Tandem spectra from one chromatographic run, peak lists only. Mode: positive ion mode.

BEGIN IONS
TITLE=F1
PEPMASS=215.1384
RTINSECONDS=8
215.1423 25
198.1279 72
196.9126 16
173.1310 89
159.1123 22
156.0824 7
154.9768 95
152.9245 7
132.8921 20
131.0822 100
127.1111 26
127.0863 39
114.0369 12
113.9910 6
113.9503 92
113.0406 6
89.0362 35
88.1079 48
88.0755 5
86.0559 11
85.0413 42
71.9408 10
END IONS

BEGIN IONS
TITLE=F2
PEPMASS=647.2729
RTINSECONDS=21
638.8746 14
630.3571 20
630.1912 8
629.2059 53
615.2237 100
612.3466 6
597.2109 7
587.1956 13
583.2259 19
529.1901 14
468.1549 5
457.1443 5
443.1278 8
442.1429 7
425.1178 9
347.1476 11
341.1006 7
331.1188 10
315.1225 58
315.0876 5
313.1065 5
301.1052 7
299.1278 7
299.0912 9
289.1067 7
273.1128 8
205.0916 6
133.0807 7
END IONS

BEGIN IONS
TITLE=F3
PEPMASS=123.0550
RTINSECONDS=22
123.0514 100
106.0263 2
104.9895 1
96.0407 2
95.0810 1
80.0479 34
79.0398 1
78.0321 15
77.0354 1
67.0519 1
53.0393 5
52.0288 1
51.0242 1
END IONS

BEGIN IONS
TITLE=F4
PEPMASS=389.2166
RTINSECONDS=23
389.2117 100
372.2292 6
371.2344 2
371.1989 1
343.2137 2
336.2212 4
335.2614 2
329.0968 2
329.0679 2
329.0106 2
318.2059 1
307.1526 3
307.0911 53
307.0487 2
306.9200 1
306.9015 2
300.1942 1
291.1165 8
290.9562 2
277.0990 3
257.1728 4
247.0901 1
233.0724 2
195.1001 1
171.1022 2
166.9530 2
150.9787 3
135.0049 3
END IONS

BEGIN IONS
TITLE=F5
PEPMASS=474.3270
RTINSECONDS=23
474.3233 100
466.2851 2
457.2960 34
457.2524 3
456.2952 1
439.2718 12
439.2316 3
421.2641 3
403.3195 2
399.2556 2
392.2288 2
392.1449 1
392.0618 2
381.2430 2
323.2101 1
284.9733 2
271.1934 2
269.1731 2
257.1760 5
235.1511 2
191.1274 3
183.0990 1
177.1114 5
165.0897 1
147.1019 2
133.0856 6
103.0735 1
89.0601 4
END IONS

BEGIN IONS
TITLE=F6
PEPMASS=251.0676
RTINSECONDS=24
251.0667 100
234.1390 2
233.1170 9
233.0786 1
223.1306 1
216.1311 5
215.1402 2
209.1174 33
205.1247 5
193.0824 2
191.1086 4
188.9324 2
177.0484 4
175.1359 3
168.9498 11
153.0543 5
151.1121 2
150.9733 2
149.0584 3
149.0229 11
139.0499 1
136.9420 3
135.0432 3
130.0527 1
121.0284 5
117.0938 1
117.0744 2
59.0557 1
END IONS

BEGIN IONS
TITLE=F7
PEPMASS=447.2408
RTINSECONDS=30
447.2463 100
430.3218 2
430.2872 6
430.2616 1
430.1908 5
429.3347 3
429.2940 1
429.1853 2
416.2227 1
412.2841 4
412.2267 1
411.3112 1
411.2880 2
401.3420 2
393.2842 1
388.1868 7
258.1762 3
257.1743 2
241.1740 1
155.1050 1
147.0659 1
133.0643 3
121.0644 2
106.0724 1
105.0704 2
60.0837 3
60.0664 2
59.0641 13
END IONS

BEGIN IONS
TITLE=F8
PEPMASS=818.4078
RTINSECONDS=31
818.4076 24
432.2376 46
415.2113 100
404.2065 17
387.1805 32
281.1388 7
267.1233 2
135.0807 3
119.0863 12
END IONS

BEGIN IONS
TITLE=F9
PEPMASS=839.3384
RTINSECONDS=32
839.3406 15
453.1676 100
425.1367 30
END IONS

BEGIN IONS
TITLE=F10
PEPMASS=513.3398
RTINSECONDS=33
513.3411 100
496.3927 2
496.3633 2
478.3533 2
453.1604 53
427.2771 1
427.2623 4
415.2097 2
409.2653 1
379.1067 7
328.2082 5
327.2026 3
319.0928 1
277.0768 6
259.0673 6
257.1764 6
239.1721 2
233.0477 6
215.0412 3
191.0364 2
185.0135 6
171.1002 7
133.0846 1
124.9916 7
99.0942 23
98.9770 2
97.0750 2
58.0702 4
END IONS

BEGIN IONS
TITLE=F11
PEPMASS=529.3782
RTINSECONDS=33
529.3762 100
521.3768 2
520.8670 15
511.3224 5
494.3717 2
494.3340 2
469.1532 7
416.2153 41
415.2133 15
328.1977 4
282.1480 4
281.1442 3
203.1679 2
191.1304 3
189.1402 3
177.1131 4
159.1370 3
147.1035 2
145.1290 3
143.1562 5
143.1192 6
135.0812 9
133.0865 4
120.0903 9
119.0879 14
115.0893 11
89.0622 3
59.0526 2
END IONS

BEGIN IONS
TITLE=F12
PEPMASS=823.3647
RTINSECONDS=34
823.3654 24
437.1935 100
409.1622 24
END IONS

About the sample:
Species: Homo sapiens
Sample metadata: method: positive mode; clinical group: Sudden Infant Death Syndrome; material: postmortem serum
Title: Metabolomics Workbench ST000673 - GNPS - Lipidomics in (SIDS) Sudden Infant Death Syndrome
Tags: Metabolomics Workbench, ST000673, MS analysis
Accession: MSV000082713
